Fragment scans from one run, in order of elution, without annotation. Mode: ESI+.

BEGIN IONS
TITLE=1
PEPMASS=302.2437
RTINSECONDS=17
81.032 4
106.950 3
112.113 3
128.071 4
184.094 4
199.143 11
214.127 4
243.171 100
244.177 20
302.246 50
END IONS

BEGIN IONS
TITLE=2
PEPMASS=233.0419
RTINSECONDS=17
84.082 11
86.097 18
129.105 21
143.081 16
182.048 12
189.066 11
198.073 24
209.997 14
214.105 21
233.042 100
END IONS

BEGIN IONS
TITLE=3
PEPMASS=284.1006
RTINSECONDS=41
84.080 4
130.087 4
135.029 11
139.079 3
152.057 100
153.041 13
153.062 8
155.061 4
266.108 4
274.089 3
END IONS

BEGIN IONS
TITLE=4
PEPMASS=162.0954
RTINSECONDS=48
86.036 100
100.072 8
101.108 15
104.056 25
120.046 12
131.019 8
138.056 18
139.053 10
150.053 10
162.096 19
END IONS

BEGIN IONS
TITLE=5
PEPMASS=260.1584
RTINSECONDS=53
86.097 29
127.053 82
130.082 19
132.105 20
157.138 16
197.126 44
200.146 18
242.151 44
243.137 100
260.162 41
END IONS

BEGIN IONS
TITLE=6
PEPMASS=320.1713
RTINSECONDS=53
201.119 10
225.058 8
233.129 22
243.019 6
261.122 58
262.128 9
286.085 7
303.139 7
304.146 6
320.170 100
END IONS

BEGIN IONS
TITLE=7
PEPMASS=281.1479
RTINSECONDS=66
136.074 72
137.044 35
150.076 83
182.083 34
187.088 47
208.083 27
214.015 29
272.133 26
273.116 31
281.148 100
END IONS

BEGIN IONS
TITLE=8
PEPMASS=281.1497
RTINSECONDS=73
110.074 8
136.076 100
137.083 13
144.079 7
200.070 13
221.095 7
222.080 7
235.140 7
265.134 8
281.147 57
END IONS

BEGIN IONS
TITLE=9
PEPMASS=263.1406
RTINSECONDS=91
86.097 43
150.057 16
188.037 9
188.074 9
191.099 15
192.076 11
209.106 15
225.084 10
253.126 10
263.139 100
END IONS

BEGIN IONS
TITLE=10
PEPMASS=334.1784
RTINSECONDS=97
84.082 19
88.040 22
149.057 41
172.117 21
200.074 20
217.137 33
245.131 29
282.028 40
332.189 20
334.174 100
END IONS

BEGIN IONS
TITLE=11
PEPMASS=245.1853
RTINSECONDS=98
84.081 5
86.097 100
117.059 5
131.088 5
132.101 8
162.059 5
199.190 5
221.136 4
236.035 10
245.184 77
END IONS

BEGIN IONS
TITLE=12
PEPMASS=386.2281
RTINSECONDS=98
81.034 17
110.073 18
156.075 27
157.135 16
173.092 16
222.100 15
229.112 19
378.223 18
384.186 29
386.225 100
END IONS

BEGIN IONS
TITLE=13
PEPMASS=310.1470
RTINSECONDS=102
84.083 4
86.097 9
90.059 4
110.095 5
116.069 5
120.082 4
129.104 4
146.028 62
308.129 6
310.145 100
END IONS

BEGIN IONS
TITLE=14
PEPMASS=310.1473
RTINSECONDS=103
84.083 3
86.098 3
105.000 3
110.074 4
146.028 39
257.136 3
264.128 3
308.169 3
308.191 4
310.148 100
END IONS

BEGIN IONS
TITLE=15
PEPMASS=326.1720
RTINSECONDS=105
84.080 44
86.097 30
116.069 43
120.081 100
136.078 25
183.149 25
219.117 24
272.171 27
280.165 30
324.162 38
END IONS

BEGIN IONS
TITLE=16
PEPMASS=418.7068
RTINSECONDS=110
86.097 100
120.081 48
130.086 31
147.111 29
159.095 38
410.195 44
416.220 31
417.169 35
417.198 38
418.707 100
END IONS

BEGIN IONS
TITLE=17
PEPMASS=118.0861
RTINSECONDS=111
105.519 5
118.085 100
END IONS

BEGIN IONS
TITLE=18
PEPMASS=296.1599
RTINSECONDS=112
86.097 15
104.056 16
147.078 12
156.078 16
180.102 82
188.114 20
205.126 15
281.155 15
292.157 16
296.158 100
END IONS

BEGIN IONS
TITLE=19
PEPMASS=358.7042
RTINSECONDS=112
86.098 21
110.072 23
116.073 21
153.102 20
201.123 19
243.131 21
309.169 53
346.145 24
357.152 38
358.703 100
END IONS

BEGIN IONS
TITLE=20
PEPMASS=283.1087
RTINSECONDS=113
84.079 24
144.083 25
146.062 48
166.120 14
188.071 100
194.083 13
201.090 12
267.100 18
281.146 14
283.105 62
END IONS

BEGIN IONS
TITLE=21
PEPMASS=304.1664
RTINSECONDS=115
130.066 49
132.082 68
144.083 50
156.080 32
159.093 61
188.072 49
205.098 58
287.135 46
302.218 33
304.163 100
END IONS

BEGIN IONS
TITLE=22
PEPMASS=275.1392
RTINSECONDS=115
149.098 15
205.123 17
210.119 14
228.067 22
232.038 14
245.776 16
257.079 18
257.145 17
262.133 20
275.141 100
END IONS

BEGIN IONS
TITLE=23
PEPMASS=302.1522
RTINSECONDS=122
86.095 31
142.122 24
159.092 100
170.059 21
229.160 22
254.176 25
283.109 37
285.120 49
300.129 26
300.190 31
END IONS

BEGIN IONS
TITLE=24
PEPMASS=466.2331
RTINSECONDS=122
86.098 9
116.069 10
177.102 10
261.051 10
321.078 22
378.131 20
441.180 9
464.212 13
464.275 11
466.237 100
END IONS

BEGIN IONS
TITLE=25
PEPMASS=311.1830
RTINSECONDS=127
116.076 11
156.082 16
173.126 8
235.084 7
274.774 9
280.117 7
293.172 8
309.179 7
309.668 9
311.182 100
END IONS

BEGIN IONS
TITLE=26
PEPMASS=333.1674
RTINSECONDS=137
86.097 13
128.069 13
149.061 22
245.092 22
259.118 42
291.143 34
292.138 14
302.124 50
331.228 13
333.168 100
END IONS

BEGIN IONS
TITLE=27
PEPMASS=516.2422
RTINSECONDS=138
86.097 6
104.053 4
125.001 4
184.073 100
187.144 24
215.140 20
216.140 5
249.125 5
514.250 4
516.237 31
END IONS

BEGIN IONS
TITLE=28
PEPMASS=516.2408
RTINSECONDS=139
86.097 9
143.081 6
184.073 100
185.075 8
187.145 23
206.118 7
215.137 6
482.194 7
514.240 5
516.240 33
END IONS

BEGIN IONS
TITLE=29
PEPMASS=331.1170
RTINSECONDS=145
96.083 12
123.045 28
143.118 11
149.061 100
161.062 29
165.054 12
280.078 16
313.107 40
329.098 12
331.120 26
END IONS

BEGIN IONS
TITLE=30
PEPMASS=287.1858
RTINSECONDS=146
130.060 27
145.099 26
159.123 23
187.154 35
189.128 26
191.145 29
239.168 44
251.163 25
269.176 100
270.185 63
END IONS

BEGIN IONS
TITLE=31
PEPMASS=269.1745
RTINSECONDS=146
109.101 56
161.089 67
189.095 58
201.100 64
204.105 58
211.086 67
233.154 91
234.108 60
251.135 100
251.186 65
END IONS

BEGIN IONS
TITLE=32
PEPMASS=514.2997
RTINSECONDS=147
86.096 46
104.051 31
120.080 49
199.181 41
204.132 32
217.136 30
227.177 74
251.119 31
429.245 49
514.306 100
END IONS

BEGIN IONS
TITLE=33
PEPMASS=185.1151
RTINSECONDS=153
119.084 8
138.105 11
143.996 9
180.023 9
185.113 100
END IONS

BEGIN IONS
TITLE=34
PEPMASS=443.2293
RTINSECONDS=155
114.101 6
131.128 4
225.091 12
227.179 4
229.156 7
383.206 4
384.176 3
425.220 4
441.214 4
443.229 100
END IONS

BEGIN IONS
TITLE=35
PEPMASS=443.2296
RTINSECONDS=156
86.097 18
129.100 15
131.129 19
225.091 35
229.153 23
285.113 16
441.181 14
441.219 19
441.249 14
443.230 100
END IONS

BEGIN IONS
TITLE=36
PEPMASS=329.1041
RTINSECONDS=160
147.045 18
195.076 21
223.074 38
241.085 24
247.072 19
283.096 89
284.105 18
311.090 100
312.093 33
329.102 37
END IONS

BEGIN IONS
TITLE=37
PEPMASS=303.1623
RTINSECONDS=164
133.066 100
147.081 49
165.098 18
173.095 19
180.102 59
191.105 16
239.108 38
267.141 30
285.146 18
301.116 15
END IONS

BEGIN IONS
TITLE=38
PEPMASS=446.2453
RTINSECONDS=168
86.098 95
110.072 33
129.102 35
159.092 82
166.061 38
204.132 52
237.135 52
324.176 34
324.676 32
390.216 100
END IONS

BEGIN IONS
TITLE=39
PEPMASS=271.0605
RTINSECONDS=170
115.055 3
135.047 6
170.066 5
183.045 5
197.061 5
225.056 8
253.046 4
254.221 4
256.134 5
271.060 100
END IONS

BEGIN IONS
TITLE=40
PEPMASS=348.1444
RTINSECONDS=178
170.106 20
189.117 19
219.116 100
223.145 20
225.088 20
295.089 28
313.116 35
315.194 36
331.167 20
331.236 34
END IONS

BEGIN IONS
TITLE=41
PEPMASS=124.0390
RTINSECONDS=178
80.051 10
124.040 100
END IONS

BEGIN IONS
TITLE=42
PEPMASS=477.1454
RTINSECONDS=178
159.060 16
184.096 7
261.126 16
265.154 6
359.107 7
379.171 100
380.173 15
381.174 8
475.277 8
477.145 81
END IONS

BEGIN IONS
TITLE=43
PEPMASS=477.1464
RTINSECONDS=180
120.078 20
129.101 25
261.127 30
265.151 30
359.105 19
379.168 76
380.171 21
475.215 22
475.285 27
477.145 100
END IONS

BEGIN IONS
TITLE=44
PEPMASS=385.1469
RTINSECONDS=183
84.082 5
102.050 6
137.097 7
216.148 7
347.182 6
372.169 7
374.720 6
383.155 6
383.198 13
385.148 100
END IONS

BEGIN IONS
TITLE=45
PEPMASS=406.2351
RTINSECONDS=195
86.096 34
115.040 20
137.070 20
201.126 26
213.158 25
386.272 23
387.142 20
404.158 21
404.231 20
406.238 100
END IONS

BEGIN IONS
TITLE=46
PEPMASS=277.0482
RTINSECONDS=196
115.079 16
194.019 16
207.035 32
217.132 13
225.044 20
235.039 12
253.044 12
254.132 12
255.056 13
277.048 100
END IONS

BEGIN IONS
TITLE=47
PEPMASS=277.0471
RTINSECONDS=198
84.083 17
85.087 15
213.061 14
225.044 65
231.060 25
231.101 15
253.032 16
254.076 38
258.102 14
277.050 100
END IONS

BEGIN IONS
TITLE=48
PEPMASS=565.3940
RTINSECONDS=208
86.098 4
120.079 6
129.102 5
158.093 4
173.132 9
314.162 4
351.202 5
563.313 5
563.360 6
565.399 100
END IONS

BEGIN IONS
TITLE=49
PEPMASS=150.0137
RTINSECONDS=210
93.071 12
105.071 13
106.036 13
127.001 12
148.026 7
150.015 100
END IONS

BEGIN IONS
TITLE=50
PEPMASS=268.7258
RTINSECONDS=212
107.087 13
159.121 10
170.141 10
186.158 11
187.152 9
199.149 10
233.197 70
242.210 100
251.215 17
254.201 11
END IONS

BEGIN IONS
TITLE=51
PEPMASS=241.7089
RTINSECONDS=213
83.085 19
107.085 18
126.020 28
179.145 18
185.130 17
187.152 23
211.171 16
213.162 18
233.194 100
234.199 24
END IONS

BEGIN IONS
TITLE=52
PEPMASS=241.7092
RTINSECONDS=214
126.022 53
131.089 44
145.108 30
157.097 35
159.116 46
168.133 32
184.903 29
194.136 32
205.166 26
233.194 100
END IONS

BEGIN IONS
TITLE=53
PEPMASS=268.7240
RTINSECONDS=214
112.084 20
129.068 22
147.087 20
164.162 22
171.116 26
185.131 20
199.147 21
233.198 92
242.209 100
251.214 45
END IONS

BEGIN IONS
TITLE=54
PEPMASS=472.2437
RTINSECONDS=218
138.092 7
168.069 11
180.102 100
181.105 14
303.172 25
345.141 5
347.157 30
348.168 7
469.298 6
472.244 85
END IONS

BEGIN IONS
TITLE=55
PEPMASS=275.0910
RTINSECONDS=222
121.064 42
149.060 100
150.062 12
163.037 22
181.045 19
209.066 14
211.077 13
229.082 20
256.231 17
257.086 24
END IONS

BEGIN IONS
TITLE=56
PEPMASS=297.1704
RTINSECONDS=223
110.059 12
124.078 22
125.084 26
126.094 16
211.121 13
223.123 10
225.141 12
283.143 9
285.160 20
297.171 100
END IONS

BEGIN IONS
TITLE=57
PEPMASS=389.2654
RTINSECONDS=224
139.114 49
179.107 74
211.153 42
301.219 49
312.244 41
353.245 100
371.249 82
372.264 66
387.187 42
387.235 57
END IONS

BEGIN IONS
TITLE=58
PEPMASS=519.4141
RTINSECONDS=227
448.343 22
449.347 14
481.280 7
516.383 12
517.250 10
517.283 12
517.314 7
517.368 8
517.410 7
519.414 100
END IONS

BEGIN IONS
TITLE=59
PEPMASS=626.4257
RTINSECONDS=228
185.132 8
216.135 17
227.177 9
298.209 16
513.334 15
608.411 10
609.416 7
623.334 9
624.307 9
626.423 100
END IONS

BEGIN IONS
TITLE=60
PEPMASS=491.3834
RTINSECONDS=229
86.095 6
129.102 7
156.078 9
215.138 6
219.143 6
471.272 8
471.346 8
488.287 6
489.318 8
491.382 100
END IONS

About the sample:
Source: Mus musculus
Mass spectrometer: maXis
This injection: material: cecum; treatment: poly I:C, no Streptococcus
Study: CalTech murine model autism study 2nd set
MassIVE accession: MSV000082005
